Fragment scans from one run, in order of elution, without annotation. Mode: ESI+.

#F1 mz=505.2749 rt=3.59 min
70.0729 ... 176 | 86.1036 ... 324 | 110.0775 ... 134 | 120.0869 ... 481 | 229.1590 ... 999 | 230.1623 ... 136
236.1324 ... 312 | 249.1269 ... 189 | 279.1379 ... 514 | 502.2923 ... 160

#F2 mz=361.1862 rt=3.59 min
110.0768 ... 34 | 120.0884 ... 48 | 289.1663 ... 999 | 290.1704 ... 137 | 361.1868 ... 722

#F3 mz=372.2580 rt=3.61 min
86.1041 ... 777 | 110.0777 ... 331 | 120.0866 ... 400 | 129.1071 ... 259 | 147.1193 ... 324 | 148.0810 ... 374
166.0912 ... 999 | 185.1682 ... 300 | 254.1532 ... 438 | 303.1439 ... 362

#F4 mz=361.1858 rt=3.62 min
110.0768 ... 44 | 120.0868 ... 63 | 159.0973 ... 39 | 289.1653 ... 999 | 290.1695 ... 137 | 361.1860 ... 714

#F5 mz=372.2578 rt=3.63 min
86.1035 ... 389 | 110.0780 ... 199 | 120.0869 ... 431 | 130.0924 ... 144 | 136.0804 ... 152 | 148.0811 ... 243
166.0914 ... 540 | 167.0944 ... 147 | 215.1439 ... 165 | 303.1443 ... 999

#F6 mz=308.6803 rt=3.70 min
110.0776 ... 999 | 120.0869 ... 295 | 136.0816 ... 315 | 138.0972 ... 154 | 164.0753 ... 244 | 166.0661 ... 266
223.1597 ... 184 | 228.0521 ... 257 | 229.0595 ... 234 | 247.0798 ... 287

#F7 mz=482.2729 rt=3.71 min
86.1030 ... 352 | 120.0871 ... 572 | 156.0832 ... 313 | 158.1009 ... 230 | 159.0977 ... 387 | 175.1236 ... 276
221.1331 ... 999 | 407.2277 ... 307 | 479.2487 ... 478 | 480.2495 ... 230

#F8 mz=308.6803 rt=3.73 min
110.0773 ... 999 | 120.0866 ... 369 | 124.0820 ... 240 | 138.0973 ... 193 | 166.0676 ... 233 | 209.1436 ... 213
228.0506 ... 384 | 229.0602 ... 213 | 237.1387 ... 215 | 247.0787 ... 208

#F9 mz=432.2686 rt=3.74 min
86.1037 ... 442 | 136.0819 ... 999 | 147.1191 ... 221 | 159.0971 ... 171 | 187.1131 ... 340 | 215.1083 ... 207
251.1051 ... 162 | 260.1991 ... 138 | 273.1278 ... 296 | 279.1031 ... 345

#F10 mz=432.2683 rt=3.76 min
86.1041 ... 908 | 120.0855 ... 349 | 136.0807 ... 999 | 147.1201 ... 255 | 159.0964 ... 372 | 187.1138 ... 373
199.1852 ... 265 | 279.0999 ... 331 | 378.1673 ... 265 | 391.2108 ... 497

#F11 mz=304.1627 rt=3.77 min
93.0742 ... 179 | 121.1077 ... 294 | 124.0820 ... 302 | 131.0918 ... 174 | 136.0811 ... 200 | 145.1067 ... 404
149.1018 ... 185 | 163.1180 ... 304 | 180.1071 ... 999 | 191.1104 ... 498

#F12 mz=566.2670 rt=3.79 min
86.1042 ... 280 | 110.0770 ... 254 | 130.0706 ... 980 | 132.1082 ... 205 | 159.0976 ... 999 | 212.1069 ... 277
233.1547 ... 375 | 234.1384 ... 238 | 235.1240 ... 440 | 331.1531 ... 380

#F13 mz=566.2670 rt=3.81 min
86.1031 ... 227 | 110.0778 ... 260 | 130.0711 ... 942 | 132.1078 ... 235 | 159.0971 ... 999 | 212.1091 ... 186
233.1547 ... 280 | 234.1376 ... 201 | 235.1227 ... 416 | 331.1553 ... 250

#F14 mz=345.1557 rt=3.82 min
86.1035 ... 77 | 119.0927 ... 70 | 121.1065 ... 41 | 215.1301 ... 50 | 273.1346 ... 999 | 274.1388 ... 80
287.1505 ... 87 | 309.0902 ... 57 | 327.1015 ... 116 | 345.1561 ... 907

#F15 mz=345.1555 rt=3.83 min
84.0890 ... 46 | 86.1051 ... 64 | 120.0895 ... 56 | 147.1223 ... 51 | 273.1356 ... 999 | 274.1387 ... 100
287.1502 ... 116 | 309.0914 ... 54 | 327.0945 ... 53 | 345.1556 ... 896

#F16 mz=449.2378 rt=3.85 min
86.1038 ... 100 | 120.0870 ... 77 | 130.0706 ... 97 | 143.1237 ... 55 | 159.0973 ... 276 | 170.0658 ... 123
216.1058 ... 66 | 377.2180 ... 975 | 378.2233 ... 182 | 449.2370 ... 999

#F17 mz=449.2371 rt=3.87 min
86.1042 ... 95 | 120.0866 ... 111 | 130.0704 ... 63 | 132.0870 ... 68 | 159.0968 ... 264 | 170.0640 ... 147
173.1347 ... 61 | 377.2170 ... 999 | 378.2222 ... 169 | 449.2390 ... 685

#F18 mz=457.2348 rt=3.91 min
86.1032 ... 245 | 107.0556 ... 181 | 126.0976 ... 266 | 144.1079 ... 245 | 187.1498 ... 200 | 199.1852 ... 147
206.1214 ... 870 | 229.1591 ... 999 | 292.1593 ... 157 | 309.1836 ... 380

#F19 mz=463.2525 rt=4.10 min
86.1039 ... 37 | 110.0771 ... 73 | 120.0874 ... 46 | 133.0381 ... 41 | 150.0630 ... 37 | 156.0824 ... 98
344.1761 ... 61 | 391.2323 ... 862 | 392.2367 ... 158 | 463.2531 ... 999

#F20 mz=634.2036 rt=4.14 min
522.2458 ... 30 | 534.2219 ... 160 | 535.2245 ... 49 | 536.2371 ... 999 | 537.2402 ... 321 | 538.2361 ... 90
554.2478 ... 99 | 555.2515 ... 33

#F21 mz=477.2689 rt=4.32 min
126.0275 ... 41 | 247.0896 ... 61 | 347.2071 ... 34 | 351.1875 ... 106 | 352.1922 ... 39 | 369.1984 ... 65
405.2487 ... 924 | 406.2510 ... 187 | 451.1715 ... 35 | 477.2688 ... 999

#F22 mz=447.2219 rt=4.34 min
107.0927 ... 56 | 137.0644 ... 106 | 250.1486 ... 103 | 317.1612 ... 61 | 317.2006 ... 58 | 369.0658 ... 64
375.2009 ... 999 | 376.2063 ... 183 | 387.0797 ... 130 | 447.2246 ... 874

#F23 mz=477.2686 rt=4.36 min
351.1856 ... 53 | 369.1958 ... 43 | 405.2480 ... 788 | 406.2518 ... 163 | 407.2529 ... 26 | 477.2689 ... 999

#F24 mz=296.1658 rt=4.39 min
110.0655 ... 585 | 119.0920 ... 249 | 124.0806 ... 999 | 125.0877 ... 578 | 164.0750 ... 320 | 211.1273 ... 730
225.1422 ... 449 | 269.1346 ... 254 | 283.1485 ... 299 | 285.1640 ... 714

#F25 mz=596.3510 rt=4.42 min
343.1691 ... 476 | 344.1756 ... 999 | 345.1792 ... 382 | 346.1821 ... 53 | 462.2704 ... 93 | 468.2519 ... 194
469.2579 ... 178 | 470.2663 ... 191 | 593.3345 ... 311 | 594.3387 ... 163

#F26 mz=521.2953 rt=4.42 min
120.0865 ... 18 | 378.1569 ... 20 | 449.2745 ... 526 | 450.2791 ... 115 | 451.2776 ... 17 | 519.2996 ... 27
521.2956 ... 999

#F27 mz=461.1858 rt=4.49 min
137.0657 ... 105 | 228.0512 ... 87 | 304.1909 ... 70 | 336.1104 ... 69 | 372.1540 ... 85 | 373.1475 ... 149
393.1596 ... 102 | 459.2408 ... 104 | 459.2820 ... 73 | 461.1864 ... 999

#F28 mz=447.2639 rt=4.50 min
110.0762 ... 31 | 137.0626 ... 32 | 156.0833 ... 36 | 271.2098 ... 34 | 351.1880 ... 38 | 375.2381 ... 999
376.2416 ... 208 | 445.2598 ... 47 | 447.2593 ... 991

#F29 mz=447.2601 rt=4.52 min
110.0773 ... 33 | 124.0817 ... 37 | 375.2384 ... 999 | 376.2417 ... 259 | 377.2423 ... 43 | 445.2590 ... 38
447.2599 ... 960

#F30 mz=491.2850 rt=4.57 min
233.1694 ... 26 | 247.0904 ... 27 | 351.1873 ... 74 | 369.1973 ... 81 | 387.2049 ... 33 | 419.2643 ... 714
420.2686 ... 196 | 421.2670 ... 22 | 489.3221 ... 82 | 491.2848 ... 999

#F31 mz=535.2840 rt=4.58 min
84.0881 ... 289 | 128.0750 ... 91 | 133.0925 ... 101 | 203.1112 ... 999 | 204.1153 ... 84 | 215.1215 ... 159
259.1122 ... 89 | 333.1146 ... 147 | 533.2983 ... 232 | 535.2903 ... 278

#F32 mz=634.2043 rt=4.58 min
211.1487 ... 61 | 333.1840 ... 32 | 518.2289 ... 41 | 522.2461 ... 52 | 534.2229 ... 90 | 536.2368 ... 999
537.2403 ... 299 | 538.2383 ... 96 | 554.2473 ... 163 | 555.2485 ... 51

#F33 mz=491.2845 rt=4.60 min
351.1892 ... 38 | 369.1954 ... 42 | 419.2641 ... 772 | 420.2676 ... 168 | 489.3223 ... 33 | 491.2843 ... 999

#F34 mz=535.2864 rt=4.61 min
126.0284 ... 319 | 144.1068 ... 192 | 148.0090 ... 163 | 203.1123 ... 309 | 249.1884 ... 305 | 409.3090 ... 145
410.2930 ... 999 | 411.2951 ... 232 | 463.2895 ... 205 | 533.3089 ... 151

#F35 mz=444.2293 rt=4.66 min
133.1059 ... 94 | 137.0654 ... 999 | 138.0701 ... 79 | 243.2153 ... 247 | 250.1464 ... 195 | 267.1727 ... 154
271.2090 ... 85 | 327.1241 ... 78 | 351.0872 ... 92 | 375.2405 ... 239

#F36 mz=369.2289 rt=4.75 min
121.1061 ... 70 | 131.0923 ... 87 | 133.1070 ... 91 | 145.1050 ... 89 | 147.1202 ... 83 | 159.1224 ... 102
199.1530 ... 73 | 213.1691 ... 85 | 355.2655 ... 248 | 369.2274 ... 999

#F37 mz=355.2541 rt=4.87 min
119.0909 ... 236 | 133.1069 ... 306 | 145.1065 ... 364 | 147.1219 ... 222 | 159.1218 ... 285 | 161.1382 ... 239
200.2049 ... 591 | 213.1689 ... 211 | 353.2334 ... 474 | 355.2500 ... 999

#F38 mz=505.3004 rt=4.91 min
355.2652 ... 44 | 433.2792 ... 493 | 434.2831 ... 118 | 435.2896 ... 21 | 447.2960 ... 39 | 503.2585 ... 20
503.3036 ... 36 | 503.3297 ... 34 | 505.3008 ... 999

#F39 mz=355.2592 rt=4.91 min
93.0761 ... 353 | 95.0932 ... 332 | 133.1075 ... 458 | 145.1061 ... 458 | 157.1068 ... 373 | 159.1203 ... 456
200.2068 ... 999 | 202.2207 ... 334 | 353.2340 ... 826 | 355.2583 ... 950

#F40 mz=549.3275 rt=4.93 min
381.3169 ... 30 | 399.3287 ... 19 | 455.3161 ... 36 | 477.3064 ... 404 | 478.3102 ... 94 | 479.3062 ... 14
546.3196 ... 31 | 547.3601 ... 129 | 549.3275 ... 999

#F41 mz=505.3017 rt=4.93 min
133.1072 ... 17 | 147.1243 ... 20 | 175.1552 ... 16 | 355.2643 ... 35 | 433.2804 ... 318 | 434.2858 ... 63
447.2939 ... 79 | 448.2971 ... 35 | 503.3015 ... 43 | 505.3017 ... 999

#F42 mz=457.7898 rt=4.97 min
145.1070 ... 58 | 147.1228 ... 60 | 159.1226 ... 96 | 173.1353 ... 44 | 355.2669 ... 131 | 387.2397 ... 45
389.2542 ... 999 | 390.2574 ... 114 | 431.2674 ... 109 | 447.2453 ... 80

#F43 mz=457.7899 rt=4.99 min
147.1227 ... 84 | 159.1240 ... 67 | 355.2669 ... 141 | 356.2679 ... 54 | 387.2367 ... 67 | 389.2545 ... 999
390.2595 ... 110 | 429.2353 ... 61 | 431.2666 ... 76 | 447.2450 ... 109

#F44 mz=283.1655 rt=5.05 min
105.0762 ... 152 | 159.1217 ... 219 | 187.1130 ... 134 | 197.1122 ... 152 | 206.1188 ... 364 | 215.1237 ... 740
224.1298 ... 999 | 233.1331 ... 268 | 269.1104 ... 144 | 271.1245 ... 160

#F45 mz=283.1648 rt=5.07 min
133.1065 ... 182 | 145.1069 ... 173 | 159.1223 ... 199 | 187.1110 ... 170 | 197.1116 ... 168 | 200.1186 ... 180
206.1196 ... 380 | 215.1234 ... 750 | 224.1295 ... 999 | 233.1350 ... 322

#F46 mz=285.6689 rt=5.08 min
105.0761 ... 121 | 159.1224 ... 192 | 187.1112 ... 122 | 197.1133 ... 130 | 200.1190 ... 148 | 206.1194 ... 339
215.1238 ... 718 | 224.1290 ... 999 | 233.1337 ... 294 | 269.1107 ... 131

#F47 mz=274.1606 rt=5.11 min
95.0920 ... 213 | 105.0748 ... 196 | 145.1059 ... 213 | 159.1221 ... 284 | 190.0985 ... 198 | 196.1007 ... 300
206.1203 ... 381 | 215.1243 ... 699 | 224.1294 ... 999 | 233.1353 ... 253

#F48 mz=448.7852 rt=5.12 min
135.1232 ... 61 | 159.1221 ... 126 | 161.1387 ... 74 | 355.2660 ... 252 | 356.2700 ... 61 | 410.2614 ... 61
429.2332 ... 284 | 430.2382 ... 78 | 446.2827 ... 66 | 447.2445 ... 999

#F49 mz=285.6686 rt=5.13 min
95.0928 ... 115 | 105.0763 ... 103 | 133.1069 ... 90 | 159.1223 ... 134 | 196.0992 ... 111 | 200.1183 ... 130
206.1193 ... 289 | 215.1245 ... 664 | 224.1294 ... 999 | 233.1346 ... 296

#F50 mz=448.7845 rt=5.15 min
147.1216 ... 58 | 159.1224 ... 126 | 161.1375 ... 59 | 355.2659 ... 269 | 356.2701 ... 88 | 411.2213 ... 65
429.2330 ... 276 | 430.2372 ... 80 | 446.2812 ... 90 | 447.2435 ... 999

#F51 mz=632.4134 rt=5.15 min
355.2661 ... 392 | 356.2702 ... 98 | 373.2752 ... 111 | 429.2335 ... 97 | 446.2817 ... 51 | 447.2435 ... 355
448.2464 ... 81 | 465.2544 ... 135 | 483.2651 ... 52 | 632.4138 ... 999

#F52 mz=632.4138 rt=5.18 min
159.1223 ... 59 | 355.2660 ... 435 | 356.2697 ... 120 | 373.2763 ... 152 | 429.2327 ... 85 | 447.2428 ... 366
448.2475 ... 93 | 465.2548 ... 173 | 483.2628 ... 67 | 632.4147 ... 999

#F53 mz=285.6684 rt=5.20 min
159.1226 ... 133 | 161.1373 ... 103 | 196.1014 ... 97 | 197.1110 ... 98 | 200.1198 ... 101 | 206.1190 ... 328
215.1242 ... 590 | 224.1295 ... 999 | 233.1339 ... 305 | 269.1092 ... 96

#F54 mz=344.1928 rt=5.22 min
95.0917 ... 92 | 139.0269 ... 130 | 155.1488 ... 89 | 222.1892 ... 323 | 223.1781 ... 75 | 239.1508 ... 999
240.1541 ... 121 | 240.2001 ... 126 | 280.1750 ... 54 | 344.1941 ... 80

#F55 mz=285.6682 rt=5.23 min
95.0930 ... 118 | 105.0762 ... 122 | 159.1218 ... 117 | 187.1098 ... 108 | 196.0994 ... 111 | 206.1190 ... 308
215.1246 ... 608 | 224.1294 ... 999 | 233.1342 ... 330 | 269.1101 ... 119

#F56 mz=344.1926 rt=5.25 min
95.0930 ... 57 | 139.0261 ... 106 | 155.1493 ... 102 | 222.1906 ... 258 | 223.1753 ... 73 | 239.1513 ... 999
240.1556 ... 85 | 240.1998 ... 77 | 280.1777 ... 58 | 344.1916 ... 91

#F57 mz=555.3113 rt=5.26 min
85.0357 ... 100 | 105.0767 ... 59 | 119.0923 ... 84 | 122.0333 ... 60 | 130.0557 ... 172 | 144.1074 ... 149
164.0437 ... 60 | 189.1694 ... 167 | 333.2098 ... 122 | 555.3129 ... 999

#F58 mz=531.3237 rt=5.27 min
130.0567 ... 65 | 144.1087 ... 38 | 309.2102 ... 46 | 407.1092 ... 92 | 447.2442 ... 77 | 465.2569 ... 156
483.2697 ... 82 | 511.2668 ... 37 | 529.3168 ... 422 | 531.3309 ... 999

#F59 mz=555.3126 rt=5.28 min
85.0359 ... 99 | 105.0765 ... 60 | 119.0915 ... 97 | 122.0326 ... 60 | 130.0557 ... 171 | 144.1076 ... 127
164.0428 ... 74 | 189.1686 ... 176 | 333.2098 ... 135 | 555.3127 ... 999

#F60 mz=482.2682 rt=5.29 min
158.1027 ... 300 | 169.1379 ... 144 | 176.1118 ... 784 | 188.1484 ... 300 | 245.1678 ... 196 | 289.1951 ... 746
290.1996 ... 149 | 317.1851 ... 234 | 335.1924 ... 999 | 353.2040 ... 728

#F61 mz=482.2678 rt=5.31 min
158.1022 ... 253 | 162.1187 ... 153 | 176.1120 ... 648 | 188.1480 ... 225 | 289.1945 ... 457 | 317.1841 ... 239
335.1927 ... 999 | 336.1943 ... 188 | 353.2028 ... 730 | 354.2064 ... 161

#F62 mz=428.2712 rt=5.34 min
107.0913 ... 104 | 147.1223 ... 149 | 159.1222 ... 107 | 161.1378 ... 127 | 213.1680 ... 109 | 247.1736 ... 170
355.2660 ... 999 | 356.2702 ... 237 | 373.2767 ... 391 | 411.2225 ... 186

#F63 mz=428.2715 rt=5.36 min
147.1224 ... 116 | 159.1227 ... 115 | 161.1383 ... 94 | 213.1679 ... 96 | 247.1732 ... 97 | 355.2668 ... 999
356.2697 ... 257 | 373.2767 ... 260 | 374.2793 ... 80 | 411.2238 ... 172

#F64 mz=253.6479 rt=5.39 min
105.0766 ... 401 | 107.0915 ... 376 | 145.1074 ... 318 | 147.1230 ... 255 | 159.1203 ... 238 | 169.0755 ... 262
170.0835 ... 437 | 215.1264 ... 256 | 224.1283 ... 999 | 233.1347 ... 312

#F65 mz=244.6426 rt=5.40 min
81.0772 ... 271 | 97.9737 ... 270 | 105.0765 ... 324 | 107.0920 ... 406 | 133.1077 ... 307 | 169.0760 ... 291
170.0827 ... 478 | 206.1190 ... 320 | 215.1248 ... 252 | 224.1289 ... 999

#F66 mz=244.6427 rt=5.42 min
81.0775 ... 325 | 91.0613 ... 285 | 105.0758 ... 346 | 107.0924 ... 342 | 115.9850 ... 294 | 145.1068 ... 330
169.0748 ... 279 | 170.0827 ... 450 | 206.1194 ... 295 | 224.1293 ... 999

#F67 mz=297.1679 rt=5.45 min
123.0499 ... 589 | 134.0644 ... 245 | 153.0743 ... 248 | 154.0814 ... 559 | 160.0629 ... 238 | 174.0977 ... 739
191.0634 ... 241 | 203.1172 ... 999 | 209.0747 ... 214 | 232.1371 ... 303

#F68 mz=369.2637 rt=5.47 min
107.0917 ... 153 | 133.1066 ... 219 | 135.1217 ... 151 | 145.1076 ... 248 | 147.1218 ... 172 | 159.1208 ... 215
161.1380 ... 156 | 199.1523 ... 172 | 355.2655 ... 665 | 369.2647 ... 999

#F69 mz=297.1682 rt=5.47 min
123.0506 ... 454 | 145.0750 ... 138 | 153.0742 ... 349 | 154.0797 ... 523 | 174.0961 ... 800 | 191.0638 ... 182
203.1159 ... 999 | 209.0757 ... 156 | 232.1383 ... 354 | 249.1029 ... 150

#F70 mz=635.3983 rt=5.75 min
536.2360 ... 9 | 563.3773 ... 184 | 564.3810 ... 58 | 565.3828 ... 9 | 635.3984 ... 999

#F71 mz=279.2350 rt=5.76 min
81.0770 ... 262 | 95.0931 ... 423 | 109.1072 ... 259 | 119.0918 ... 316 | 147.1230 ... 352 | 170.0830 ... 342
177.0919 ... 411 | 184.0965 ... 286 | 225.1365 ... 999 | 271.1250 ... 284

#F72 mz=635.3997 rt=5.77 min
536.2344 ... 9 | 563.3784 ... 197 | 564.3809 ... 62 | 565.3826 ... 11 | 635.3990 ... 999

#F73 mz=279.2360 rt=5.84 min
81.0778 ... 313 | 95.0934 ... 376 | 105.0758 ... 314 | 107.0914 ... 446 | 147.1223 ... 503 | 220.1524 ... 642
224.1303 ... 517 | 225.1359 ... 609 | 229.1578 ... 999 | 238.1639 ... 494

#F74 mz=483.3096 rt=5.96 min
149.1010 ... 81 | 189.1313 ... 40 | 333.2420 ... 63 | 335.1965 ... 76 | 353.2026 ... 59 | 409.3491 ... 45
460.2075 ... 60 | 478.2185 ... 77 | 481.2956 ... 62 | 483.3096 ... 999

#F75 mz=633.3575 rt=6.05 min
85.0356 ... 110 | 130.0917 ... 100 | 144.1062 ... 93 | 274.1144 ... 57 | 411.2563 ... 57 | 456.3121 ... 37
472.3457 ... 37 | 536.2365 ... 94 | 563.3777 ... 73 | 633.3574 ... 999

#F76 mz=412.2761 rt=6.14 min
95.0925 ... 124 | 107.0916 ... 101 | 109.1076 ... 130 | 133.1069 ... 123 | 135.1228 ... 177 | 147.1224 ... 136
161.1371 ... 115 | 247.1727 ... 128 | 357.2810 ... 999 | 358.2839 ... 229

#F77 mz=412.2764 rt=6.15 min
107.0918 ... 152 | 133.1076 ... 141 | 135.1228 ... 149 | 147.1225 ... 161 | 149.1390 ... 155 | 161.1389 ... 155
215.1833 ... 138 | 357.2822 ... 999 | 358.2847 ... 266 | 395.2286 ... 148

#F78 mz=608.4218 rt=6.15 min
339.2717 ... 43 | 357.2815 ... 999 | 358.2855 ... 274 | 431.2491 ... 165 | 432.2505 ... 44 | 447.2444 ... 54
449.2597 ... 450 | 450.2627 ... 130 | 467.2698 ... 240 | 468.2740 ... 62

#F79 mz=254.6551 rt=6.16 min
81.0771 ... 468 | 93.0774 ... 569 | 95.0920 ... 457 | 105.0766 ... 631 | 107.0918 ... 528 | 130.0524 ... 438
170.0835 ... 837 | 177.0903 ... 550 | 217.0798 ... 442 | 225.1369 ... 999

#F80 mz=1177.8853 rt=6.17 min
339.2715 ... 49 | 357.2818 ... 999 | 358.2850 ... 252 | 359.2878 ... 35 | 375.2921 ... 185 | 376.2957 ... 49
785.5938 ... 130 | 786.5967 ... 70

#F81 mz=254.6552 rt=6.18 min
95.0921 ... 671 | 105.0765 ... 713 | 107.0918 ... 999 | 119.0912 ... 597 | 130.0529 ... 711 | 170.0831 ... 827
177.0915 ... 584 | 203.0643 ... 554 | 217.0793 ... 625 | 225.1369 ... 930

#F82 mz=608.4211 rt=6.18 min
357.2820 ... 999 | 358.2855 ... 313 | 413.2366 ... 54 | 431.2495 ... 158 | 432.2509 ... 54 | 447.2451 ... 67
449.2597 ... 440 | 450.2619 ... 121 | 467.2700 ... 254 | 468.2715 ... 68

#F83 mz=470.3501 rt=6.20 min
85.0357 ... 498 | 95.0921 ... 91 | 121.1072 ... 124 | 133.1062 ... 83 | 135.1229 ... 142 | 144.1082 ... 154
147.1231 ... 88 | 277.2196 ... 360 | 379.2502 ... 91 | 470.3493 ... 999

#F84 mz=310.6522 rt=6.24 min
159.1227 ... 184 | 204.0369 ... 150 | 220.0316 ... 252 | 222.0478 ... 206 | 230.0160 ... 183 | 238.0425 ... 514
240.0582 ... 282 | 248.0275 ... 567 | 266.0379 ... 999 | 284.0474 ... 187

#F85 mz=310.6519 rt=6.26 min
202.0212 ... 172 | 204.0387 ... 189 | 220.0326 ... 259 | 222.0457 ... 189 | 230.0161 ... 182 | 238.0426 ... 473
240.0585 ... 332 | 248.0276 ... 465 | 266.0370 ... 999 | 284.0477 ... 161

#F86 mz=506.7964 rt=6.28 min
165.0960 ... 341 | 248.0274 ... 486 | 266.0368 ... 999 | 267.0393 ... 264 | 355.2673 ... 842 | 357.2829 ... 418
358.2833 ... 228 | 447.2435 ... 249 | 449.2593 ... 389 | 505.2787 ... 235

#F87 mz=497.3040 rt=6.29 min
131.0757 ... 69 | 165.0961 ... 105 | 184.0775 ... 85 | 327.1940 ... 54 | 333.2438 ... 155 | 367.2195 ... 52
461.2911 ... 147 | 461.7926 ... 99 | 495.3087 ... 999 | 497.3063 ... 737

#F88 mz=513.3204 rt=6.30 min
151.0809 ... 26 | 413.2376 ... 41 | 431.2491 ... 39 | 449.2599 ... 60 | 467.2709 ... 29 | 493.2925 ... 106
494.3011 ... 53 | 510.2932 ... 31 | 511.3034 ... 729 | 513.3199 ... 999

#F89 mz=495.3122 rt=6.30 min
165.0960 ... 126 | 184.0783 ... 114 | 201.0998 ... 62 | 327.1971 ... 60 | 333.2427 ... 157 | 449.2583 ... 52
461.2935 ... 214 | 461.7949 ... 95 | 493.3170 ... 54 | 495.3099 ... 999

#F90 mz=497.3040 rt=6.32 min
131.0765 ... 40 | 165.0962 ... 66 | 184.0777 ... 68 | 327.1962 ... 58 | 333.2408 ... 101 | 411.2524 ... 36
461.2941 ... 152 | 461.7939 ... 82 | 495.3104 ... 999 | 497.3064 ... 619

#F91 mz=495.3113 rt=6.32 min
104.1141 ... 50 | 165.0956 ... 190 | 184.0778 ... 84 | 201.1014 ... 59 | 333.2444 ... 117 | 449.2593 ... 47
461.2938 ... 177 | 461.7956 ... 125 | 493.3006 ... 47 | 495.3091 ... 999

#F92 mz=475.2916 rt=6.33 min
149.0999 ... 111 | 165.0966 ... 203 | 413.2374 ... 171 | 431.2497 ... 384 | 439.2806 ... 234 | 439.7806 ... 128
449.2597 ... 377 | 467.2678 ... 141 | 473.3249 ... 200 | 475.2923 ... 999

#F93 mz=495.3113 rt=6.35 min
165.0962 ... 171 | 179.0764 ... 37 | 184.0775 ... 66 | 203.1115 ... 43 | 327.1947 ... 62 | 333.2458 ... 92
411.2546 ... 51 | 461.2910 ... 95 | 461.7957 ... 67 | 495.3104 ... 999

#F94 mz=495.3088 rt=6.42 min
165.0963 ... 56 | 327.1964 ... 51 | 333.2446 ... 15 | 355.1942 ... 18 | 395.2204 ... 14 | 411.2521 ... 89
412.2575 ... 24 | 449.2576 ... 21 | 477.3007 ... 19 | 495.3092 ... 999

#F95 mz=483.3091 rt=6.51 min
131.0770 ... 38 | 437.2662 ... 153 | 438.2751 ... 39 | 446.2900 ... 140 | 446.7898 ... 68 | 463.2823 ... 67
480.2821 ... 64 | 481.2313 ... 38 | 481.2956 ... 377 | 483.3084 ... 999

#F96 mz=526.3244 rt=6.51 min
131.0768 ... 91 | 132.1073 ... 48 | 142.0330 ... 79 | 165.0964 ... 157 | 230.1237 ... 34 | 449.2520 ... 28
490.3161 ... 343 | 490.8167 ... 208 | 491.3192 ... 62 | 526.3244 ... 999

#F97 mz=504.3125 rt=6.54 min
131.0779 ... 74 | 165.0943 ... 33 | 201.1019 ... 54 | 222.1520 ... 32 | 468.3028 ... 271 | 468.8022 ... 208
469.3041 ... 83 | 501.3550 ... 150 | 502.3601 ... 72 | 504.3113 ... 999

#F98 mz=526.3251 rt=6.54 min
131.0768 ... 103 | 142.0323 ... 38 | 165.0962 ... 88 | 201.1011 ... 80 | 230.1203 ... 40 | 259.1436 ... 35
490.3138 ... 362 | 490.8167 ... 183 | 491.3179 ... 77 | 526.3250 ... 999

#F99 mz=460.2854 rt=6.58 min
135.1228 ... 103 | 147.1228 ... 97 | 149.1015 ... 208 | 151.0805 ... 725 | 161.1372 ... 101 | 165.0983 ... 108
189.1340 ... 125 | 191.1114 ... 236 | 424.2735 ... 96 | 460.2866 ... 999

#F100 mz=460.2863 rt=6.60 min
95.0914 ... 117 | 121.1075 ... 92 | 147.1222 ... 99 | 149.1015 ... 163 | 151.0809 ... 999 | 161.1382 ... 109
165.0965 ... 134 | 191.1117 ... 310 | 205.1257 ... 147 | 460.2860 ... 948

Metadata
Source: Mus musculus
Acquired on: impact
Preparation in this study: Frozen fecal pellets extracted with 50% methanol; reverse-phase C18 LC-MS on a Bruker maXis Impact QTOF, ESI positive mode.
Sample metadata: extract: 50% methanol; latitude and longitude as deposited: 32.84 N, 117.26 W; treatment: Trypanosoma cruzi infection (CL+Luc); time: day 3 post-infection; method: LC-MS C18 positive ESI, maXis Impact; infection phase: post; material: feces; health: Chagas disease (infected)
Keywords: Chagas, fecal, Trypanosoma cruzi
